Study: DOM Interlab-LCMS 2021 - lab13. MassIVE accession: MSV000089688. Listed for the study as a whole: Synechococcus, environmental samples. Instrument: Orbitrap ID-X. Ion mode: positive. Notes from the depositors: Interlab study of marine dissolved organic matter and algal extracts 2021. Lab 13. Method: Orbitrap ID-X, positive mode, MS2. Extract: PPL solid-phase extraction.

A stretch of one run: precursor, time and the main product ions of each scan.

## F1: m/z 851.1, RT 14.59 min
very strong (above 50% of base peak) at m/z 355.4.
strong (20-50%) at m/z 114.2,223.3,285.3,299.4,356.4,359.4,371.5,372.5,429.5.
medium (5-20%) at m/z 167.2,173.5,190.3,225.3,239.3,286.3,297.4,300.4,322.4,360.4,373.4,382.4,430.5,445.6,446.6.
weak (below 5%) at m/z 149.2,343.3,415.4.

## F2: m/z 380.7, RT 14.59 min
very strong (above 50% of base peak) at m/z 89.1,195.3.
strong (20-50%) at m/z 133.2.
medium (5-20%) at m/z 71.2,107.2,151.2,173.5,177.3,196.3,363.7.
weak (below 5%) at m/z 64.0,72.0,77.0,84.1,85.2,90.1,90.2,92.2,97.0,130.2,146.9,163.3,182.4,245.9,315.8,380.7.

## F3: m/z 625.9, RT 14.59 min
very strong (above 50% of base peak) at m/z 593.9,625.9.
strong (20-50%) at m/z 173.5,594.9.
medium (5-20%) at m/z 77.3,88.5,95.2,103.1,151.3,170.0,170.8,173.5,174.9,186.4,223.7,230.4,282.5,283.5,368.7,395.4,491.7,624.1.
weak (below 5%) at m/z 98.2,106.7,458.7.

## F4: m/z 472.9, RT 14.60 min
very strong (above 50% of base peak) at m/z 173.5.
strong (20-50%) at m/z 123.2,173.5,187.3,373.7,391.7,405.7,423.8,472.8.
medium (5-20%) at m/z 71.6,81.2,83.5,87.9,89.1,92.1,95.2,125.7,137.3,151.3,153.1,169.3,285.4,316.7,373.4,374.7,387.7,400.4,430.5.

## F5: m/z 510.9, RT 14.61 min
very strong (above 50% of base peak) at m/z 89.1,133.2,173.5,493.9.
strong (20-50%) at m/z 177.3,283.5,494.9.
medium (5-20%) at m/z 71.2,83.2,85.2,87.1,97.2,130.2,195.3,254.5,283.6,284.5,299.6,343.7,488.2,510.9,510.9.
weak (below 5%) at m/z 149.1,187.2,211.8,223.0.

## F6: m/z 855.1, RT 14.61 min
very strong (above 50% of base peak) at m/z 173.5,355.4.
strong (20-50%) at m/z 223.3,225.3,285.3,299.4,356.4,357.4,359.4,360.4,371.5,415.4,416.4.
medium (5-20%) at m/z 91.1,167.2,224.3,300.4,341.4,345.3,372.5,401.4,419.4,458.4,489.5,490.5,505.6,563.6,564.6.

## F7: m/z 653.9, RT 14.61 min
very strong (above 50% of base peak) at m/z 653.9.
medium (5-20%) at m/z 146.8,146.9,173.5,283.5,575.8,576.8,603.9,622.9,635.9,636.9,654.2.
weak (below 5%) at m/z 79.0,84.9,89.1,115.2,131.7,134.3,297.8,385.5,476.7,566.8,600.2.

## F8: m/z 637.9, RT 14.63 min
very strong (above 50% of base peak) at m/z 545.8,637.9.
strong (20-50%) at m/z 546.8,605.9.
medium (5-20%) at m/z 173.5,535.8,563.8,573.8,574.8,578.9,606.9.
weak (below 5%) at m/z 88.7,121.2,128.2,206.0,221.3,434.3,459.7,460.7,485.7,503.7,513.7,517.8,536.8,546.8,564.8,577.9,602.2.

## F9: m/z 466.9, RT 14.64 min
very strong (above 50% of base peak) at m/z 89.1,133.2,239.4,449.8.
strong (20-50%) at m/z 71.2,173.5,450.8.
medium (5-20%) at m/z 73.1,85.2,87.1,97.2,134.2,173.5,177.3,195.3,240.4,255.5,385.6,466.9.
weak (below 5%) at m/z 81.0,177.0,196.1,262.2,266.2,273.8,287.8,346.7.

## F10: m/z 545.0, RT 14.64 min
very strong (above 50% of base peak) at m/z 277.5,309.5.
strong (20-50%) at m/z 278.5,291.5,310.6.
medium (5-20%) at m/z 81.2,83.2,95.9,109.2,113.2,121.2,137.2,146.8,146.8,146.9,155.3,165.3,173.5,187.3,207.8,231.4,262.1,395.7,501.9.

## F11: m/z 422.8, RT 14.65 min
very strong (above 50% of base peak) at m/z 89.1,195.3,376.7,405.8.
strong (20-50%) at m/z 133.2,404.7,422.7.
medium (5-20%) at m/z 71.2,85.2,107.2,130.2,151.2,173.5,177.3,239.4,377.7,405.7,406.8.
weak (below 5%) at m/z 83.2,97.2,109.2,110.1,146.8,154.5,211.4,240.0,267.2,388.0.

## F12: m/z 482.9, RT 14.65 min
very strong (above 50% of base peak) at m/z 89.1,283.5.
strong (20-50%) at m/z 133.2.
medium (5-20%) at m/z 130.2,177.3,239.4,284.5,465.8,482.9.
weak (below 5%) at m/z 71.2,87.1,90.2,134.2,151.2,173.5,173.5,178.3,195.3,466.8.

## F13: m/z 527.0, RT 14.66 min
very strong (above 50% of base peak) at m/z 89.1,133.2,327.5.
strong (20-50%) at m/z 177.3,328.5.
medium (5-20%) at m/z 134.2,173.5,221.4,283.5,527.0.
weak (below 5%) at m/z 71.2,87.1,90.2,130.2,131.9,178.3,195.3,204.9,239.4,342.7,379.4,509.9,510.9,518.2.

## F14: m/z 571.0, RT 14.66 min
very strong (above 50% of base peak) at m/z 89.1,133.2,371.6.
strong (20-50%) at m/z 177.3,372.6,571.0.
medium (5-20%) at m/z 554.0.
weak (below 5%) at m/z 87.1,90.2,130.2,134.2,146.8,146.9,161.2,173.5,178.3,221.4,239.4,254.0,283.5,327.5,353.6,415.4,457.8,497.8,531.4,550.5,555.0.

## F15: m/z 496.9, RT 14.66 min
very strong (above 50% of base peak) at m/z 89.1,133.2,283.5.
medium (5-20%) at m/z 130.2,173.5,177.3,284.5,479.9,496.9.
weak (below 5%) at m/z 87.1,90.2,134.2,173.5,195.3,197.4,214.4,221.4,239.4,480.9,496.8,496.9.

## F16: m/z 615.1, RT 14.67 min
very strong (above 50% of base peak) at m/z 89.1,133.2,415.7.
strong (20-50%) at m/z 177.3,615.1.
medium (5-20%) at m/z 87.1,134.2,173.5,221.4,371.6,416.7,598.0.
weak (below 5%) at m/z 83.1,90.2,95.2,125.9,130.2,131.2,173.6,175.3,178.3,218.7,263.1,283.5,290.3,312.4,348.0,585.7.

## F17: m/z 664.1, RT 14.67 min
very strong (above 50% of base peak) at m/z 495.8,551.9,608.0,664.1.
strong (20-50%) at m/z 173.5,439.6,496.8,609.0.
medium (5-20%) at m/z 89.1,383.5,440.6,552.9.
weak (below 5%) at m/z 118.0,122.7,144.6,261.8,283.5,519.9,637.0.

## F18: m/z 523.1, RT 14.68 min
very strong (above 50% of base peak) at m/z 523.1.
medium (5-20%) at m/z 173.5.
weak (below 5%) at m/z 75.0,78.1,85.4,93.2,95.1,100.7,108.9,126.3,148.1,155.3,235.8,283.5,290.5,337.8,522.9.

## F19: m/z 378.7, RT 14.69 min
very strong (above 50% of base peak) at m/z 89.1,151.2.
strong (20-50%) at m/z 71.2,133.2,173.5,361.7.
medium (5-20%) at m/z 69.1,83.2,85.2,90.2,92.8,97.2,111.0,130.2,133.8,152.3,172.1,173.5,181.0,188.1,194.8,195.3,207.1,212.7,216.2,321.7,362.7.

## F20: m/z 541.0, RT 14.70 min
very strong (above 50% of base peak) at m/z 89.1,133.2,327.5.
strong (20-50%) at m/z 328.5.
medium (5-20%) at m/z 130.2,173.5,177.3,523.9,541.0.
weak (below 5%) at m/z 71.1,71.2,80.0,87.1,90.2,134.2,151.1,178.3,182.0,197.4,206.2,206.8,221.4,239.4,283.5,292.2,523.9,524.9,541.1.

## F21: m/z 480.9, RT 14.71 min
very strong (above 50% of base peak) at m/z 71.2,85.2,103.2,271.5,463.9.
strong (20-50%) at m/z 173.5,272.5,329.6,464.9.
medium (5-20%) at m/z 69.1,74.0,83.2,87.2,89.1,97.2,99.2,133.2,195.3,239.4,345.4,352.4,402.1,439.2,464.8,480.8.
weak (below 5%) at m/z 75.0.

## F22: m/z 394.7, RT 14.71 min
very strong (above 50% of base peak) at m/z 89.1,195.3.
strong (20-50%) at m/z 133.2.
medium (5-20%) at m/z 130.2,151.2,173.5,177.3,196.3.
weak (below 5%) at m/z 71.2,90.2,107.2,107.2,131.2,134.2,183.4,227.4,353.7,365.2,377.7,378.7.

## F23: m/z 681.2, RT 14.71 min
very strong (above 50% of base peak) at m/z 495.8,551.9,664.1.
strong (20-50%) at m/z 173.5,439.6,496.8,552.9,608.0,609.0,665.1.
medium (5-20%) at m/z 173.6,383.5,440.6,663.3.
weak (below 5%) at m/z 85.8,95.0,110.8,122.6,127.0,204.4,215.4,267.6,279.7,551.2,570.0,607.0,618.8,646.0.

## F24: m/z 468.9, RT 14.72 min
very strong (above 50% of base peak) at m/z 89.1,133.2,173.5,283.5,284.5.
strong (20-50%) at m/z 177.3,214.4,452.8.
medium (5-20%) at m/z 71.2,87.1,90.2,94.1,130.2,134.2,195.3,239.4,270.8,282.7,285.5,303.3,327.5,341.8,428.7,453.8.
weak (below 5%) at m/z 89.9,103.1.

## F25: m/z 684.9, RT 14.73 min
very strong (above 50% of base peak) at m/z 429.5,685.1.
strong (20-50%) at m/z 91.1,173.5,355.4,359.4,430.5.
medium (5-20%) at m/z 90.0,104.0,146.8,149.2,167.2,173.5,177.5,221.3,225.3,239.3,285.3,299.4,330.4,340.2,341.4,356.4,360.4,404.1,411.8,555.5,684.9.

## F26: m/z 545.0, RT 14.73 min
very strong (above 50% of base peak) at m/z 173.5,277.5,309.5.
strong (20-50%) at m/z 278.5,310.6.
medium (5-20%) at m/z 72.9,78.0,81.2,89.1,95.2,109.2,113.2,121.2,156.9,165.3,203.3,215.8,259.5,291.5,363.6,527.9.

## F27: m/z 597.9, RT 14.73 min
very strong (above 50% of base peak) at m/z 597.9.
medium (5-20%) at m/z 89.1,173.5,173.5,463.7,464.7,550.8,565.8,566.8,598.0.
weak (below 5%) at m/z 87.8,88.3,113.6,133.2,170.1,210.7,221.1,239.4,268.5,299.2,449.6,479.7,496.7,582.9.

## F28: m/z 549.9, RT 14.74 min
very strong (above 50% of base peak) at m/z 549.9.
medium (5-20%) at m/z 81.2,146.9,173.5,549.9,550.0.
weak (below 5%) at m/z 74.2,81.1,94.0,108.1,108.1,110.4,112.0,116.6,146.8,146.8,149.6,184.9,195.3,247.7,545.8.

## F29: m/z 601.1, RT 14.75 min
very strong (above 50% of base peak) at m/z 89.1,133.2.
strong (20-50%) at m/z 173.5,173.5,415.7,416.7.
medium (5-20%) at m/z 85.2,87.1,90.2,130.2,131.2,134.2,135.2,166.4,177.3,178.3,189.2,208.8,221.4,283.5,311.6,403.0,417.7,426.8,472.8,482.0,538.9,561.1.

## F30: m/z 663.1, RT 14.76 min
very strong (above 50% of base peak) at m/z 495.8.
strong (20-50%) at m/z 439.6,454.9,472.9,551.9,608.0.
medium (5-20%) at m/z 173.5,188.4,283.5,284.6,383.5,455.9,473.9.
weak (below 5%) at m/z 81.2,90.3,92.4,95.2,146.8,146.8,170.0,178.1,266.5,276.8,332.3,416.6,436.8,495.7,663.1.
